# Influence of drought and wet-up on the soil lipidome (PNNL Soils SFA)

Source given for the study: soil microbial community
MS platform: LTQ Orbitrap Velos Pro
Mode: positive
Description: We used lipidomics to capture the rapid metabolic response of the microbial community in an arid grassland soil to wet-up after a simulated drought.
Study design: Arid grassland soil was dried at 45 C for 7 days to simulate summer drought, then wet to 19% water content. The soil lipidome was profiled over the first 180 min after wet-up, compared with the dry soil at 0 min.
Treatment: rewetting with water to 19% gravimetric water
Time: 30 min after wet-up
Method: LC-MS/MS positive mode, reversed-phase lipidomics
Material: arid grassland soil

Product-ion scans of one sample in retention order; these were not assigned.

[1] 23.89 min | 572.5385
{"ms2": [[121.064,1.00],[138.091,0.64],[572.534,0.57]]}

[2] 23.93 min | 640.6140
{"ms2": [[264.303,0.15],[265.297,0.20],[266.289,0.08],[282.314,0.30],[283.300,0.35],[284.294,0.10],[300.321,0.16],[301.307,0.18],[302.333,0.05],[356.400,0.08],[357.415,0.13],[358.435,0.05],[398.423,0.06],[399.449,0.10],[400.420,0.04],[412.476,0.08],[468.539,0.08],[591.706,0.07],[592.727,0.08],[603.750,0.23],[604.711,0.26],[621.681,0.74],[622.683,1.00]]}

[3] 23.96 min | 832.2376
{"ms2": [[147.065,0.15],[149.044,0.20],[184.073,0.40],[207.032,0.10],[221.084,0.46],[225.043,0.10],[239.094,0.08],[266.999,0.14],[281.050,0.48],[285.008,0.10],[299.061,0.20],[326.966,0.07],[341.017,0.30],[344.977,0.04],[355.069,1.00],[359.027,0.11],[400.984,0.12],[415.036,0.21],[429.087,0.06]]}

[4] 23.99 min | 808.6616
{"ms2": [[262.260,0.05],[616.681,0.05],[628.697,1.00],[630.695,0.14],[646.654,0.28],[790.807,0.30]]}

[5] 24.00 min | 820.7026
{"ms2": [[510.505,0.30],[528.514,1.00],[556.512,0.08],[802.834,0.37]]}

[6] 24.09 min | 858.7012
{"ms2": [[580.428,0.09],[696.727,1.00],[822.784,0.08],[826.854,0.04],[840.791,0.87],[841.781,0.08]]}

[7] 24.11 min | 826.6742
{"ms2": [[184.073,1.00],[826.674,0.11]]}

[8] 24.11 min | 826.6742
{"ms2": [[184.035,0.16],[549.331,0.05],[572.599,0.06],[664.685,0.07],[790.821,0.11],[808.777,1.00],[809.732,0.10]]}

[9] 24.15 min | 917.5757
{"ms2": [[551.382,1.00],[638.533,0.10],[639.369,0.90],[830.688,0.07],[885.630,0.13],[899.820,0.09]]}

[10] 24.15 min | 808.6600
{"ms2": [[262.230,0.07],[516.485,0.07],[528.503,0.11],[616.668,0.05],[628.642,1.00],[630.683,0.14],[646.656,0.29],[790.764,0.34]]}

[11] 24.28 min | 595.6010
{"ms2": [[239.223,0.05],[267.283,0.17],[268.290,0.10],[295.339,0.19],[296.335,0.12],[300.309,0.04],[309.353,0.52],[310.365,1.00],[311.343,0.58],[312.356,0.10],[323.342,0.11],[324.358,0.09],[327.335,0.15],[328.379,0.36],[329.363,0.19],[576.748,0.05],[577.697,0.23]]}

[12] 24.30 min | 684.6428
{"ms2": [[252.268,0.05],[262.252,0.11],[263.255,0.13],[264.269,0.24],[265.253,0.10],[280.263,0.13],[281.266,0.16],[282.279,0.47],[298.273,0.07],[299.277,0.08],[300.289,0.36],[318.300,0.11],[366.372,0.05],[630.615,0.09],[648.625,0.54],[666.634,1.00],[684.653,0.08]]}

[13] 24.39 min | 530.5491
{"ms2": [[259.228,0.04],[263.319,0.03],[418.385,0.03],[474.447,0.05],[484.779,0.03],[485.390,0.03],[495.668,0.05],[508.219,0.03],[512.493,0.32],[513.607,0.69],[514.845,0.03],[518.324,0.04],[521.393,0.05],[530.542,1.00]]}

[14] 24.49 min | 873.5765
{"ms2": [[533.350,0.11],[534.342,0.26],[535.336,0.16],[592.441,0.04],[593.436,0.47],[594.354,1.00],[595.288,0.62]]}

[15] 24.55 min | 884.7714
{"ms2": [[299.242,0.05],[317.193,0.04],[340.296,0.23],[352.222,0.05],[370.253,0.30],[614.452,0.05],[638.521,0.04],[848.829,0.12],[866.789,1.00],[867.767,0.08]]}

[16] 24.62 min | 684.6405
{"ms2": [[95.085,0.05],[121.101,0.05],[135.116,0.04],[246.230,0.04],[252.269,0.04],[262.252,0.23],[263.255,0.24],[264.269,0.17],[265.253,0.08],[278.284,0.10],[280.263,0.25],[281.266,0.27],[282.279,0.44],[296.294,0.22],[298.273,0.13],[299.277,0.15],[300.290,0.20],[310.310,0.08],[314.304,0.10],[384.383,0.05],[630.613,0.09],[648.623,0.51],[665.627,0.04],[666.634,1.00]]}

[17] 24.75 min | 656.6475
{"ms2": [[264.268,0.14],[265.270,0.08],[282.278,0.22],[283.282,0.16],[284.284,0.05],[300.289,0.17],[301.292,0.15],[302.295,0.08],[318.299,0.06],[319.302,0.07],[620.624,0.13],[638.635,1.00]]}

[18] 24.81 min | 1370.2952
{"ms2": [[411.214,0.10],[422.241,0.07],[457.343,0.05],[543.427,0.05],[547.551,0.07],[584.610,0.07],[686.822,0.06],[713.471,0.06],[723.525,0.05],[740.711,0.06],[774.919,0.09],[791.781,0.05],[821.549,0.16],[822.617,0.07],[823.627,0.33],[844.831,0.06],[895.985,0.06],[931.777,0.06],[938.868,0.06],[939.903,0.07],[980.941,0.08],[1067.042,0.06],[1073.789,0.06],[1089.355,0.08],[1091.833,0.09],[1092.745,0.05],[1104.627,0.05],[1298.883,0.05],[1310.076,0.13],[1325.203,0.06],[1334.178,0.17],[1335.788,0.09],[1338.116,0.13],[1351.679,0.10],[1352.299,1.00],[1353.116,0.18]]}

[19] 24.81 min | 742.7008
{"ms2": [[486.534,0.07],[684.808,0.17],[697.670,0.05],[706.092,0.05],[706.909,0.09],[707.816,0.04],[723.817,0.45],[724.745,1.00],[725.634,0.22]]}

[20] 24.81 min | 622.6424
{"ms2": [[267.267,0.56],[312.325,0.05],[323.330,0.48],[622.651,1.00]]}

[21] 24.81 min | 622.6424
{"ms2": [[267.229,0.74],[295.311,0.05],[300.286,0.07],[312.299,0.08],[323.294,1.00],[356.337,0.12],[604.634,0.47]]}

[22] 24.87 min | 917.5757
{"ms2": [[480.251,0.05],[503.243,0.14],[521.253,0.12],[547.233,0.04],[552.272,0.25],[565.244,0.40],[579.258,0.90],[580.267,0.14],[606.246,0.11],[607.254,0.32],[639.280,1.00],[799.550,0.13],[843.539,0.05],[858.565,0.07],[885.550,0.18],[917.574,0.22]]}

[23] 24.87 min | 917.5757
{"ms2": [[607.299,0.07],[639.343,1.00],[885.622,0.73],[899.877,0.12]]}

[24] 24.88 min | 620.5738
{"ms2": [[149.108,0.09],[163.130,0.09],[175.180,0.06],[177.177,0.08],[189.138,0.07],[203.221,0.08],[217.117,0.09],[231.154,0.10],[245.179,0.05],[247.273,0.05],[252.318,0.08],[253.255,0.07],[265.237,0.16],[271.245,0.05],[281.285,0.05],[282.265,0.05],[284.341,0.05],[285.245,0.05],[298.224,0.06],[321.331,0.18],[337.309,0.06],[352.418,0.07],[354.348,0.08],[366.399,0.05],[367.314,0.05],[378.444,0.07],[397.431,0.09],[409.459,0.06],[477.544,0.05],[521.511,0.06],[585.689,0.08],[590.564,0.07],[592.727,1.00],[593.633,0.05],[602.601,0.81],[603.598,0.46]]}

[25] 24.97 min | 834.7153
{"ms2": [[545.488,0.05],[547.510,0.09],[563.523,0.17],[569.566,0.06],[798.807,0.05],[799.821,0.08],[816.871,1.00],[817.737,0.21]]}

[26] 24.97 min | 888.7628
{"ms2": [[589.659,0.06],[591.590,0.11],[592.414,0.16],[593.532,0.06],[609.296,0.33],[610.332,0.56],[611.459,0.06],[852.795,0.07],[853.810,0.19],[870.020,0.07],[870.791,1.00],[871.768,0.43]]}

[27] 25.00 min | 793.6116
{"ms2": [[197.065,0.10],[355.145,0.16],[366.282,0.04],[425.361,0.04],[527.427,0.05],[601.527,0.05],[609.493,0.05],[683.664,0.04],[729.666,0.08],[737.636,0.04],[743.604,0.12],[757.687,0.05],[761.625,0.21],[775.047,0.07],[775.731,1.00]]}

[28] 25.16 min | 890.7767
{"ms2": [[593.502,0.04],[594.516,0.05],[595.571,0.10],[596.535,0.24],[597.536,0.23],[598.562,0.05],[599.558,0.07],[611.207,0.04],[612.281,0.08],[749.745,0.04],[846.906,0.05],[855.010,0.07],[855.922,0.17],[872.866,1.00],[873.780,0.67]]}

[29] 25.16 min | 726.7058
{"ms2": [[668.688,0.10],[690.746,0.05],[707.770,0.28],[708.735,1.00],[709.731,0.16]]}

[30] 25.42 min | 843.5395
{"ms2": [[503.277,0.07],[565.250,1.00],[565.893,0.04],[577.427,0.08],[824.800,0.05],[825.772,0.18]]}

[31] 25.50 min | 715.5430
{"ms2": [[187.051,0.06],[225.133,0.06],[227.055,0.08],[523.418,0.05],[529.515,0.10],[541.540,0.07],[579.574,0.05],[591.498,0.07],[619.597,0.05],[633.588,0.06],[659.550,0.05],[678.679,0.08],[679.768,0.07],[696.743,1.00],[697.713,0.98],[698.612,0.05]]}

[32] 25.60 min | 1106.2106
{"ms2": [[296.331,0.05],[552.607,0.52],[553.610,1.00],[554.613,0.49]]}

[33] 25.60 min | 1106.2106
{"ms2": [[552.693,0.53],[553.634,1.00],[554.586,0.52]]}

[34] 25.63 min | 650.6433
{"ms2": [[266.284,0.05],[284.295,0.08],[295.299,0.41],[300.289,0.05],[322.346,0.09],[323.330,0.40],[340.357,1.00],[632.634,0.17],[650.636,0.62]]}

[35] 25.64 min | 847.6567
{"ms2": [[581.469,0.05],[635.504,0.05],[689.549,0.09],[811.825,0.09],[829.145,0.19],[829.874,1.00],[830.788,0.08]]}

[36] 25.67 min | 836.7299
{"ms2": [[545.501,0.08],[549.513,0.15],[563.523,0.20],[565.511,0.11],[569.493,0.13],[571.496,0.22],[800.630,0.06],[801.757,0.15],[818.737,1.00],[819.719,0.49]]}

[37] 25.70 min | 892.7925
{"ms2": [[594.597,0.04],[595.560,0.12],[596.554,0.25],[597.560,0.31],[598.584,0.13],[599.576,0.15],[600.605,0.06],[857.109,0.05],[857.809,0.11],[874.866,0.28],[875.792,1.00]]}

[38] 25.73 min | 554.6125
{"ms2": [[296.331,0.15],[297.334,0.21],[298.338,0.05],[300.326,0.02],[301.329,0.02],[535.600,0.11],[536.604,0.06],[554.614,1.00]]}

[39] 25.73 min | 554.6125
{"ms2": [[535.800,1.00],[536.801,0.13]]}

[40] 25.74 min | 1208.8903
{"ms2": [[664.672,0.04],[780.549,0.04],[835.827,0.35],[853.800,0.12],[940.765,0.05],[1172.987,0.10],[1176.853,0.06],[1190.271,0.05],[1190.979,1.00]]}
